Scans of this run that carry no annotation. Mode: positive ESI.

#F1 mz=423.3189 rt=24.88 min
197.1370 = 3 / 203.1807 = 3 / 251.0374 = 4 / 269.2286 = 10 / 283.0613 = 4 / 303.2444 = 5 / 341.2847 = 4 / 349.3718 = 4 / 363.2243 = 18 / 365.1388 = 8 / 366.0743 = 4 / 369.4251 = 4 / 378.3938 = 6 / 381.3739 = 4 / 382.2084 = 12 / 387.4255 = 21 / 393.2816 = 4 / 405.2577 = 100 / 406.1968 = 12 / 407.1891 = 5 / 414.6700 = 23 / 415.4403 = 5

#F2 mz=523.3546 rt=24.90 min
184.0422 = 1 / 211.1081 = 1 / 267.0430 = 1 / 335.2984 = 1 / 365.6914 = 1 / 385.3160 = 1 / 463.2083 = 14 / 464.1980 = 2 / 465.3552 = 1 / 467.1722 = 1 / 480.7451 = 1 / 487.3703 = 1 / 488.3914 = 1 / 505.2815 = 16 / 506.3708 = 2 / 512.0707 = 1 / 514.4801 = 1 / 523.3589 = 100

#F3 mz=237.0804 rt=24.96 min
116.9667 = 80 / 134.9770 = 10 / 152.9874 = 3 / 195.0336 = 100 / 237.0810 = 7

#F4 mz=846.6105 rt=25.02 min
487.4486 = 3 / 564.2886 = 2 / 590.0938 = 4 / 629.3018 = 2 / 661.6259 = 100 / 662.3977 = 2 / 678.7053 = 2 / 726.8635 = 2 / 759.5699 = 13 / 786.4927 = 5 / 787.5372 = 7 / 788.4716 = 5 / 810.6083 = 4 / 828.5851 = 9 / 829.7825 = 3 / 837.7147 = 3

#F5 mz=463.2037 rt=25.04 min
207.9727 = 4 / 208.9811 = 5 / 222.9739 = 3 / 223.9751 = 15 / 224.9759 = 100 / 459.1715 = 6 / 460.1855 = 2 / 461.1870 = 18 / 463.2037 = 37

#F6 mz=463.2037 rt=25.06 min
157.1259 = 6 / 184.9795 = 9 / 241.2007 = 5 / 333.1494 = 5 / 351.3378 = 7 / 375.2864 = 8 / 390.3289 = 8 / 393.7450 = 6 / 403.4471 = 7 / 405.4154 = 24 / 407.3761 = 8 / 409.2702 = 5 / 418.2411 = 5 / 419.2035 = 6 / 427.4827 = 11 / 443.2107 = 18 / 444.4003 = 38 / 445.3127 = 91 / 446.2429 = 26 / 459.1723 = 17 / 460.1441 = 19 / 461.2811 = 100

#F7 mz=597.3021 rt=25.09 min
183.9718 = 5 / 219.1449 = 8 / 221.1063 = 4 / 309.3588 = 5 / 311.2498 = 11 / 340.2708 = 11 / 341.1698 = 15 / 378.2154 = 5 / 387.1803 = 12 / 450.4207 = 5 / 455.1222 = 100 / 465.4082 = 5 / 513.8387 = 4 / 537.3104 = 10 / 538.2875 = 5 / 539.2760 = 4 / 541.3872 = 14 / 551.5949 = 6 / 579.3120 = 39 / 580.3384 = 32 / 581.2671 = 4 / 591.0992 = 5

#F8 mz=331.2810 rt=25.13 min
96.9622 = 13 / 98.9830 = 64 / 108.0431 = 51 / 116.0188 = 12 / 195.2039 = 11 / 203.1036 = 31 / 230.7357 = 11 / 233.8489 = 12 / 237.0132 = 12 / 288.7768 = 11 / 302.2761 = 12 / 313.3252 = 100

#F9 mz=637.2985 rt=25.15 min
184.0709 = 11 / 337.0195 = 7 / 393.0816 = 15 / 469.1118 = 5 / 525.1731 = 39 / 581.2355 = 100 / 637.2975 = 13

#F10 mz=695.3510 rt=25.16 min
184.0712 = 100 / 185.0761 = 20 / 211.0918 = 23 / 261.3068 = 17 / 298.1595 = 16 / 436.7893 = 15 / 437.2064 = 28 / 438.2135 = 43 / 483.3591 = 15 / 485.8296 = 17 / 505.5626 = 21 / 506.3472 = 90 / 507.3521 = 31 / 533.8817 = 15 / 557.4332 = 58 / 595.3317 = 16

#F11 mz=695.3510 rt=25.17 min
295.0583 = 12 / 413.2142 = 13 / 427.2680 = 11 / 437.3353 = 23 / 438.4531 = 18 / 439.2014 = 13 / 505.4255 = 42 / 506.3975 = 100 / 507.5411 = 25 / 510.0739 = 11 / 552.3022 = 15 / 557.5362 = 50 / 567.9951 = 18 / 621.5363 = 14 / 633.4578 = 12 / 635.4631 = 14 / 651.8586 = 14 / 652.9060 = 22 / 659.4314 = 17 / 676.5969 = 34 / 677.6101 = 69 / 678.3962 = 25

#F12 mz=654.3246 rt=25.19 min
302.1849 = 4 / 385.4425 = 4 / 392.3790 = 5 / 408.3047 = 4 / 431.4425 = 4 / 443.4506 = 4 / 468.7895 = 5 / 484.4784 = 5 / 492.1114 = 5 / 506.3823 = 5 / 569.2541 = 9 / 594.8794 = 17 / 596.4333 = 15 / 597.1979 = 4 / 598.3350 = 10 / 609.3547 = 7 / 610.2532 = 6 / 618.3740 = 10 / 635.5588 = 5 / 636.3399 = 17 / 637.3397 = 100 / 638.1268 = 11

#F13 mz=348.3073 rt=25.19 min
113.0584 = 26 / 133.0849 = 28 / 150.1031 = 21 / 151.0945 = 31 / 154.1198 = 25 / 171.8963 = 20 / 175.0687 = 23 / 198.0199 = 18 / 198.0267 = 18 / 215.0304 = 35 / 261.0341 = 49 / 272.0444 = 19 / 305.0247 = 100 / 327.7817 = 23 / 330.2037 = 23

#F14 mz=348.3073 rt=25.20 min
113.1194 = 7 / 133.0940 = 18 / 133.9612 = 11 / 136.1512 = 10 / 151.0726 = 49 / 151.9981 = 20 / 169.1512 = 7 / 190.9691 = 10 / 217.0798 = 5 / 267.2221 = 10 / 270.2865 = 8 / 284.1364 = 6 / 286.0132 = 6 / 289.2428 = 18 / 294.8153 = 8 / 302.3433 = 13 / 310.3067 = 11 / 316.0873 = 6 / 321.2943 = 13 / 330.1964 = 85 / 331.1533 = 100 / 342.2726 = 14

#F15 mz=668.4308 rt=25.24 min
184.0468 = 5 / 283.2966 = 5 / 381.1358 = 4 / 440.7641 = 6 / 441.5143 = 5 / 509.3510 = 7 / 520.3995 = 6 / 536.3021 = 7 / 573.1356 = 4 / 587.3496 = 4 / 594.4968 = 8 / 607.2606 = 8 / 608.4457 = 5 / 609.4117 = 6 / 613.3133 = 20 / 624.1656 = 8 / 633.3582 = 5 / 637.4819 = 10 / 650.4287 = 42 / 651.4857 = 10 / 659.6173 = 6 / 668.4336 = 100

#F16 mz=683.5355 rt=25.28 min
369.3161 = 8 / 427.0880 = 18 / 491.0531 = 5 / 525.5704 = 4 / 542.9296 = 7 / 551.3951 = 6 / 554.5165 = 5 / 571.3919 = 6 / 579.4297 = 5 / 585.5978 = 9 / 625.2175 = 19 / 627.3593 = 100 / 628.4756 = 12 / 637.3795 = 9 / 638.3748 = 82 / 640.7440 = 5 / 647.6612 = 12 / 648.3548 = 4 / 651.4836 = 7 / 655.9946 = 5 / 665.4380 = 25 / 666.4803 = 10

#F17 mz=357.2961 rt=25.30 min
95.0845 = 10 / 97.1002 = 5 / 109.1000 = 10 / 115.0376 = 16 / 121.0998 = 13 / 135.1152 = 13 / 149.1303 = 7 / 163.1461 = 4 / 227.9223 = 15 / 247.2388 = 23 / 265.2494 = 22 / 267.9644 = 35 / 268.9928 = 4 / 285.0065 = 6 / 287.0031 = 20 / 296.2905 = 7 / 298.8432 = 4 / 316.8543 = 100 / 317.8571 = 5 / 326.8496 = 26 / 339.2852 = 16 / 357.3014 = 5

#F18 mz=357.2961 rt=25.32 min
115.0930 = 15 / 132.9578 = 15 / 143.1476 = 2 / 203.1136 = 3 / 227.1826 = 9 / 245.1662 = 36 / 247.1772 = 29 / 265.2241 = 81 / 267.3032 = 2 / 269.0559 = 8 / 283.2173 = 63 / 297.2353 = 7 / 301.1640 = 2 / 315.2268 = 2 / 339.2985 = 100 / 340.2758 = 6 / 341.0747 = 2

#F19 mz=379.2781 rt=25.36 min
118.9432 = 6 / 182.1100 = 6 / 191.1766 = 5 / 197.1969 = 8 / 210.9679 = 8 / 220.9543 = 6 / 229.0721 = 7 / 265.1264 = 5 / 267.3087 = 11 / 282.2079 = 9 / 289.0112 = 12 / 319.1495 = 27 / 320.0511 = 8 / 323.1966 = 6 / 333.3073 = 14 / 336.2974 = 8 / 337.2737 = 13 / 343.3022 = 17 / 347.2749 = 8 / 361.3119 = 100 / 362.3029 = 29 / 370.9348 = 9

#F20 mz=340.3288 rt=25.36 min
95.0845 = 37 / 97.0637 = 14 / 97.1001 = 22 / 102.0538 = 62 / 107.0846 = 15 / 109.0999 = 27 / 111.1157 = 12 / 112.0382 = 28 / 121.0998 = 30 / 123.1155 = 13 / 126.0533 = 16 / 135.1151 = 29 / 136.1186 = 13 / 149.1304 = 16 / 150.1342 = 13 / 247.2382 = 19 / 248.2424 = 12 / 264.2654 = 100 / 265.2492 = 28 / 266.2531 = 28 / 296.2939 = 10 / 324.9836 = 16

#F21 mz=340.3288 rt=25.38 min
97.1142 = 11 / 102.0560 = 6 / 121.0581 = 7 / 138.1743 = 7 / 149.1014 = 14 / 234.9158 = 11 / 236.0392 = 5 / 247.2486 = 64 / 248.2496 = 38 / 264.2399 = 26 / 265.2644 = 59 / 266.2528 = 100 / 280.1204 = 5 / 283.1944 = 6 / 284.2184 = 16 / 296.0435 = 16 / 298.2123 = 12 / 304.2794 = 13 / 308.2371 = 23 / 310.1935 = 11 / 322.2211 = 93 / 323.2023 = 14

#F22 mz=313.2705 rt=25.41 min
95.0846 = 11 / 97.1002 = 4 / 103.0744 = 2 / 109.1001 = 8 / 111.1156 = 1 / 117.0898 = 1 / 123.1155 = 4 / 125.1314 = 1 / 137.1309 = 2 / 151.1465 = 1 / 165.1620 = 1 / 221.2240 = 1 / 239.2340 = 4 / 257.2445 = 13 / 313.2704 = 100

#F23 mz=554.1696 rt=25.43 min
97.1002 = 6 / 106.0485 = 12 / 111.1155 = 4 / 117.0680 = 2 / 117.0897 = 4 / 131.0692 = 2 / 133.0842 = 100 / 177.1096 = 29 / 184.0710 = 6 / 195.1202 = 2 / 221.1337 = 2 / 239.1450 = 3 / 283.1718 = 3 / 283.2570 = 2 / 299.2892 = 2 / 327.1980 = 6 / 369.3321 = 8 / 492.2482 = 4

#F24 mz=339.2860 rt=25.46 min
93.0689 = 17 / 95.0845 = 56 / 97.0637 = 10 / 97.1001 = 43 / 107.0843 = 19 / 109.0999 = 45 / 111.0792 = 10 / 111.1156 = 15 / 121.0997 = 47 / 123.1153 = 18 / 125.0945 = 9 / 135.1151 = 43 / 137.1307 = 8 / 139.1101 = 9 / 149.1305 = 24 / 151.1464 = 5 / 163.1459 = 15 / 165.1617 = 6 / 177.1613 = 7 / 247.2391 = 15 / 265.2491 = 21 / 339.2866 = 100

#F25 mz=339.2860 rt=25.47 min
97.0963 = 4 / 109.0953 = 5 / 111.0753 = 3 / 121.1088 = 6 / 128.9902 = 3 / 135.0546 = 6 / 149.0961 = 4 / 151.1471 = 4 / 153.1849 = 2 / 163.1194 = 4 / 171.1897 = 3 / 177.2224 = 4 / 199.1839 = 3 / 205.1197 = 4 / 209.2160 = 3 / 227.2225 = 3 / 247.2336 = 34 / 265.1904 = 100 / 283.2117 = 20 / 303.3428 = 6 / 321.2144 = 18 / 322.1598 = 3

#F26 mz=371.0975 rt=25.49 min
128.9989 = 13 / 146.9877 = 12 / 195.0831 = 7 / 241.0482 = 18 / 259.1578 = 54 / 268.3300 = 3 / 294.9473 = 3 / 309.3033 = 4 / 311.1512 = 5 / 329.0064 = 23 / 353.1265 = 15 / 355.0278 = 100

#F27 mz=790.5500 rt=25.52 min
184.1100 = 4 / 595.4940 = 2 / 604.6613 = 3 / 605.5334 = 100 / 649.5646 = 3 / 692.6826 = 3 / 731.6022 = 10 / 734.5771 = 3 / 754.4812 = 2 / 772.3610 = 8 / 773.3605 = 8 / 775.2030 = 3

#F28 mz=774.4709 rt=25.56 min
183.9825 = 100 / 414.3873 = 7 / 480.3278 = 10 / 482.7396 = 7 / 491.1954 = 7 / 493.2017 = 7 / 536.0426 = 10 / 537.4901 = 6 / 602.6229 = 7 / 649.5877 = 7 / 656.5629 = 9 / 660.7657 = 14 / 689.9197 = 12 / 692.1200 = 8 / 714.3174 = 15 / 716.8790 = 7 / 718.5157 = 11 / 731.5109 = 7 / 735.6930 = 6 / 747.4508 = 9 / 756.6606 = 25 / 757.4958 = 14

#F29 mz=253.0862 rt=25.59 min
95.0845 = 18 / 107.0846 = 5 / 108.9253 = 100 / 109.1000 = 13 / 116.9666 = 61 / 123.1152 = 10 / 126.9354 = 12 / 132.9616 = 25 / 133.0997 = 5 / 137.1307 = 6 / 138.9908 = 9 / 150.9540 = 14 / 168.9818 = 80 / 192.9997 = 9 / 195.0337 = 28 / 195.1000 = 6 / 196.1675 = 7 / 197.1180 = 5 / 229.9207 = 55 / 235.1466 = 6 / 235.1561 = 6 / 239.9160 = 18

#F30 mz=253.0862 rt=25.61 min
123.1467 = 3 / 137.1154 = 4 / 139.0689 = 3 / 155.1755 = 5 / 161.1181 = 2 / 163.2083 = 3 / 165.1037 = 3 / 169.0321 = 7 / 175.1138 = 5 / 177.0697 = 6 / 178.0829 = 2 / 192.9399 = 38 / 194.1949 = 2 / 195.0659 = 91 / 197.1044 = 4 / 207.1007 = 12 / 210.9929 = 81 / 212.2372 = 5 / 217.1685 = 17 / 225.1519 = 7 / 233.2543 = 2 / 235.1973 = 100

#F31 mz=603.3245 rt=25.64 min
95.0846 = 20 / 97.0999 = 8 / 109.0998 = 11 / 121.0998 = 10 / 123.1154 = 8 / 135.1149 = 8 / 137.1320 = 4 / 149.1297 = 3 / 183.0393 = 27 / 207.9950 = 4 / 219.1715 = 3 / 228.9996 = 64 / 247.2372 = 3 / 263.2346 = 5 / 265.2495 = 9 / 379.1020 = 19 / 384.1859 = 3 / 396.3504 = 4 / 435.1636 = 100 / 498.2979 = 4 / 515.3113 = 4 / 516.3052 = 12

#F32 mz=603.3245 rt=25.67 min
435.1768 = 77 / 498.4579 = 4 / 516.1301 = 10 / 527.4422 = 2 / 529.3594 = 3 / 543.2730 = 6 / 545.2437 = 100 / 585.4258 = 13 / 586.3853 = 3

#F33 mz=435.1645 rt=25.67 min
98.9832 = 61 / 130.0847 = 9 / 165.0291 = 14 / 183.0393 = 68 / 208.9506 = 6 / 210.9474 = 19 / 212.9440 = 5 / 228.9996 = 100 / 322.9117 = 3 / 361.0923 = 2 / 379.1022 = 15 / 435.1631 = 14

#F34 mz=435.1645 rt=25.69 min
182.9859 = 10 / 210.9353 = 5 / 228.9741 = 100 / 320.9734 = 17 / 322.8974 = 52 / 324.8833 = 19 / 375.2375 = 3 / 379.0999 = 88 / 417.3474 = 6

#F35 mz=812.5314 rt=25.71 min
207.9842 = 98 / 401.4470 = 3 / 454.3166 = 4 / 528.2107 = 3 / 568.2632 = 3 / 605.5454 = 90 / 606.3334 = 9 / 627.4739 = 67 / 645.5569 = 9 / 680.5818 = 3 / 714.6296 = 45 / 725.4872 = 100 / 726.6240 = 4 / 727.4365 = 15 / 752.3988 = 15 / 753.4512 = 23 / 756.4225 = 3 / 770.1162 = 4 / 776.3387 = 6 / 794.5380 = 17 / 795.7098 = 5 / 803.6366 = 4

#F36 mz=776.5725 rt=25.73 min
184.0919 = 43 / 312.3087 = 10 / 473.1157 = 10 / 546.3732 = 12 / 548.4458 = 11 / 586.2360 = 33 / 591.6547 = 100 / 592.4277 = 9 / 642.1429 = 17 / 642.8665 = 20 / 676.3569 = 24 / 678.9224 = 29 / 691.2699 = 17 / 716.4427 = 22 / 718.4375 = 37 / 732.2622 = 20 / 740.7965 = 12 / 748.5253 = 9 / 749.6541 = 28 / 755.2729 = 10 / 758.5853 = 28 / 759.6383 = 51

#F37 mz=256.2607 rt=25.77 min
88.0931 = 5 / 123.1201 = 5 / 155.1778 = 3 / 157.0477 = 5 / 160.0803 = 3 / 170.9329 = 5 / 177.2088 = 2 / 179.1361 = 3 / 195.1223 = 7 / 196.1921 = 21 / 197.0297 = 2 / 212.0547 = 6 / 212.9959 = 10 / 214.0295 = 15 / 220.1783 = 15 / 221.1798 = 7 / 224.1176 = 7 / 229.2857 = 5 / 238.2030 = 100 / 239.1902 = 37 / 241.2249 = 7 / 242.1132 = 6

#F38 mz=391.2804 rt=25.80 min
113.0691 = 33 / 148.9429 = 81 / 166.9585 = 19 / 251.0385 = 6 / 261.0138 = 25 / 279.0910 = 100 / 373.3729 = 7 / 374.2233 = 3

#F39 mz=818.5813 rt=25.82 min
184.0616 = 6 / 293.0313 = 4 / 536.3071 = 5 / 552.5192 = 7 / 561.2997 = 4 / 632.6426 = 11 / 633.7091 = 100 / 640.9459 = 6 / 676.4502 = 6 / 697.4065 = 4 / 720.5291 = 6 / 731.5922 = 37 / 733.3124 = 15 / 742.2631 = 4 / 753.0404 = 7 / 759.6102 = 18 / 775.6317 = 7 / 782.6616 = 7 / 796.9867 = 5 / 800.5503 = 17 / 801.7374 = 16 / 818.5763 = 24

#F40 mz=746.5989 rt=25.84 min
184.0157 = 100 / 339.2872 = 4 / 399.2664 = 3 / 441.0699 = 4 / 547.2954 = 9 / 561.6235 = 6 / 569.3646 = 4 / 605.6230 = 38 / 631.6920 = 2 / 661.3097 = 8 / 684.2035 = 3 / 686.7646 = 4 / 687.9938 = 2 / 688.6641 = 3 / 701.4543 = 3 / 703.5725 = 3 / 710.4728 = 4 / 711.4965 = 3 / 712.3362 = 2 / 728.6218 = 16 / 729.6190 = 19 / 738.0999 = 3

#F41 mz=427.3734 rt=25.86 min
91.0532 = 3 / 95.0847 = 4 / 101.0586 = 70 / 109.0997 = 4 / 111.0428 = 100 / 129.0531 = 39 / 147.0643 = 5 / 155.9613 = 3 / 160.1624 = 3 / 179.1208 = 2 / 235.0478 = 6 / 277.0740 = 28 / 291.1102 = 6 / 295.0849 = 4 / 315.1105 = 16 / 324.3224 = 8 / 371.1151 = 84 / 371.1735 = 11 / 372.1175 = 19 / 409.2897 = 3

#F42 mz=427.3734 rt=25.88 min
111.0428 = 4 / 128.9898 = 14 / 141.0509 = 2 / 269.1460 = 100 / 287.1672 = 26 / 324.3942 = 2 / 367.1272 = 3 / 371.1173 = 9 / 409.2860 = 8 / 410.2097 = 4

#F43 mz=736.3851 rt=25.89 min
100.1108 = 2 / 185.0745 = 4 / 213.1223 = 2 / 356.1182 = 2 / 546.2499 = 74 / 547.2524 = 8 / 736.3835 = 100

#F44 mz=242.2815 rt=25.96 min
85.0888 = 14 / 94.9712 = 5 / 129.1675 = 12 / 151.1139 = 9 / 152.1728 = 9 / 158.0361 = 11 / 167.1229 = 8 / 168.9453 = 7 / 172.0745 = 16 / 177.0261 = 4 / 182.0504 = 39 / 196.1376 = 15 / 198.9499 = 10 / 200.2017 = 18 / 200.9750 = 23 / 206.2106 = 5 / 207.1575 = 7 / 210.2587 = 8 / 214.2266 = 7 / 215.1626 = 5 / 224.1438 = 81 / 225.1654 = 100

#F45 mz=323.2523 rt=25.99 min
127.1407 = 8 / 149.1140 = 4 / 151.1179 = 4 / 153.0829 = 3 / 165.0712 = 5 / 167.0313 = 9 / 177.1501 = 7 / 197.2034 = 4 / 205.0691 = 5 / 209.0014 = 7 / 211.0558 = 19 / 211.8211 = 6 / 212.9107 = 5 / 233.2604 = 7 / 235.1365 = 13 / 245.2668 = 12 / 263.2240 = 34 / 265.2242 = 11 / 287.3531 = 12 / 289.2275 = 5 / 305.2181 = 100 / 306.2346 = 9

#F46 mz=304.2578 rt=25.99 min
131.0021 = 1 / 164.9188 = 2 / 183.2368 = 1 / 196.9095 = 1 / 212.2329 = 4 / 215.1245 = 3 / 304.2572 = 100

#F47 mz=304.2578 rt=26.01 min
82.1088 = 19 / 108.0014 = 11 / 125.0824 = 12 / 154.0027 = 30 / 180.1047 = 18 / 200.1441 = 16 / 204.0854 = 17 / 215.0525 = 23 / 220.2211 = 13 / 228.1772 = 13 / 235.0640 = 12 / 241.0585 = 23 / 243.0566 = 18 / 243.8520 = 14 / 258.0241 = 24 / 263.0429 = 34 / 269.0519 = 20 / 276.9339 = 12 / 286.1865 = 53 / 287.1825 = 100 / 288.1850 = 13 / 295.2079 = 20

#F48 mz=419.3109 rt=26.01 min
91.0531 = 14 / 95.0844 = 12 / 117.0684 = 46 / 123.0796 = 8 / 123.1153 = 7 / 128.0504 = 6 / 135.0791 = 10 / 149.0213 = 100 / 153.1270 = 6 / 177.1026 = 5 / 189.1437 = 6 / 209.0104 = 7 / 209.0960 = 6 / 232.9874 = 5 / 264.7702 = 5 / 273.9960 = 6 / 345.0192 = 6 / 345.1780 = 8

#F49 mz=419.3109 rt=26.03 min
71.0644 = 5 / 127.1288 = 67 / 149.0250 = 12 / 209.0889 = 4 / 221.1366 = 7 / 255.1645 = 3 / 265.3138 = 9 / 275.1053 = 100 / 289.0951 = 3 / 293.1010 = 54 / 297.2820 = 14 / 326.8260 = 4 / 345.1797 = 6 / 359.1682 = 10 / 361.2389 = 4 / 377.0241 = 3 / 383.3135 = 4 / 387.3018 = 4 / 401.3945 = 51 / 402.3994 = 20 / 404.4139 = 5 / 410.4695 = 7

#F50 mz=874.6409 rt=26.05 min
590.3165 = 11 / 592.3795 = 4 / 610.5105 = 5 / 614.6389 = 3 / 617.6377 = 3 / 658.5007 = 4 / 688.6421 = 4 / 689.7698 = 100 / 765.0616 = 3 / 773.3837 = 3 / 774.4869 = 4 / 786.9248 = 5 / 787.5405 = 27 / 788.4950 = 7 / 793.0796 = 4 / 815.6637 = 7 / 820.6567 = 3 / 829.7441 = 6 / 839.8026 = 4 / 842.9674 = 4 / 856.5629 = 13 / 857.6599 = 11

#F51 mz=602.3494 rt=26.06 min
166.0203 = 24 / 219.1715 = 15 / 241.1533 = 3 / 384.1848 = 22 / 515.3053 = 1 / 602.3483 = 100

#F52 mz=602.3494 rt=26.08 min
165.9462 = 30 / 219.1487 = 4 / 241.1542 = 4 / 384.1784 = 100 / 515.3361 = 2 / 584.5358 = 3

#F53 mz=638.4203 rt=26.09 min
116.0685 = 2 / 338.0235 = 3 / 339.0262 = 3 / 353.1819 = 5 / 354.1868 = 8 / 355.1901 = 6 / 380.3111 = 10 / 393.0836 = 4 / 394.0857 = 9 / 395.0887 = 8 / 470.1153 = 2 / 471.1165 = 4 / 526.1741 = 14 / 527.1771 = 30 / 582.2359 = 19 / 583.2380 = 100

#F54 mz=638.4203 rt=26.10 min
380.3307 = 5 / 527.2476 = 2 / 582.3756 = 27 / 583.2933 = 100 / 621.6014 = 7

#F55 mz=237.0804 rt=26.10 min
116.9667 = 80 / 134.9770 = 11 / 152.9873 = 3 / 195.0336 = 100 / 237.0808 = 7

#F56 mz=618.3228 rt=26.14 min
207.0240 = 12 / 271.0079 = 17 / 288.1675 = 17 / 312.2573 = 16 / 319.2433 = 15 / 352.3132 = 32 / 486.3963 = 13 / 512.1254 = 15 / 513.2698 = 17 / 517.2141 = 20 / 531.1068 = 25 / 532.1431 = 30 / 533.1563 = 44 / 543.3980 = 19 / 557.9289 = 18 / 559.4261 = 32 / 573.4368 = 15 / 574.4749 = 23 / 599.8040 = 23 / 600.4882 = 86 / 601.4689 = 100 / 603.1200 = 19

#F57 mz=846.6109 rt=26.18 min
562.2461 = 2 / 564.3063 = 4 / 628.2825 = 3 / 639.6581 = 3 / 661.6180 = 100 / 662.6007 = 3 / 747.3890 = 2 / 759.5890 = 15 / 761.4153 = 2 / 785.0684 = 2 / 786.3773 = 18 / 788.6790 = 3 / 810.6892 = 3 / 828.5247 = 14 / 829.7275 = 4

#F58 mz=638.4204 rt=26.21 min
109.8696 = 2 / 177.0753 = 3 / 184.0702 = 4 / 212.0063 = 3 / 306.0845 = 3 / 318.1057 = 3 / 337.0185 = 6 / 350.7701 = 3 / 353.1832 = 10 / 354.1866 = 12 / 393.0834 = 9 / 394.0865 = 6 / 412.1366 = 3 / 525.1680 = 11 / 526.1743 = 38 / 581.2308 = 12 / 582.2349 = 100

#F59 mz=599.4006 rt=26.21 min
164.1141 = 2 / 219.1714 = 94 / 220.1749 = 100 / 221.1779 = 38

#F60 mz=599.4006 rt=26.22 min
219.0464 = 80 / 220.0775 = 100 / 221.0541 = 44 / 326.2281 = 2 / 452.4928 = 2 / 469.2709 = 3 / 524.4588 = 2 / 525.8736 = 11 / 539.3793 = 2 / 580.7308 = 6 / 581.4999 = 15 / 582.4061 = 41 / 590.9127 = 2

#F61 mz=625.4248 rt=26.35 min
203.1666 = 8 / 219.1908 = 20 / 406.1968 = 31 / 407.1826 = 37 / 433.9649 = 9 / 437.3521 = 33 / 487.3914 = 11 / 499.2829 = 9 / 520.3810 = 13 / 540.3164 = 20 / 542.8833 = 8 / 551.3362 = 13 / 562.1970 = 9 / 565.4479 = 9 / 572.3483 = 8 / 581.5984 = 8 / 589.4138 = 8 / 593.4209 = 10 / 595.3909 = 9 / 607.2108 = 34 / 608.1234 = 32 / 625.4228 = 100

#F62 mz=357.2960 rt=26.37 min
115.1020 = 9 / 121.0590 = 2 / 125.0323 = 2 / 133.1192 = 4 / 151.0343 = 2 / 199.1427 = 3 / 224.9492 = 3 / 227.1441 = 13 / 245.1576 = 36 / 247.2957 = 13 / 249.0715 = 2 / 265.2341 = 100 / 283.2434 = 79 / 296.3511 = 11 / 297.3636 = 8 / 301.2156 = 2 / 315.2479 = 3 / 321.2834 = 5 / 339.2736 = 87 / 340.2545 = 2

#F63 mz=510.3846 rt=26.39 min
104.0525 = 24 / 124.9859 = 2 / 184.0708 = 5 / 240.1422 = 3 / 241.1778 = 3 / 242.2005 = 3 / 338.3300 = 5 / 449.3517 = 5 / 450.3657 = 3 / 451.3704 = 3 / 492.3198 = 17 / 493.4167 = 100 / 510.3897 = 63

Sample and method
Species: Homo sapiens
MS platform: LTQ Orbitrap Velos
Study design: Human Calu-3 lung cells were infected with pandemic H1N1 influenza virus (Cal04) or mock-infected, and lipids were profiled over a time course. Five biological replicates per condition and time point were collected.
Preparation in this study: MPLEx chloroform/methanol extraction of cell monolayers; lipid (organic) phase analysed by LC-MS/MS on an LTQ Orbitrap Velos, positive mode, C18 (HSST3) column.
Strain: Calu-3
Treatment: mock infection
Method: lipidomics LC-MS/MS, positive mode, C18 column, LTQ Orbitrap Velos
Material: cultured lung cells, lipid extract
Time: 24 h
Extract: MPLEx chloroform/methanol, organic phase (lipids)
Title: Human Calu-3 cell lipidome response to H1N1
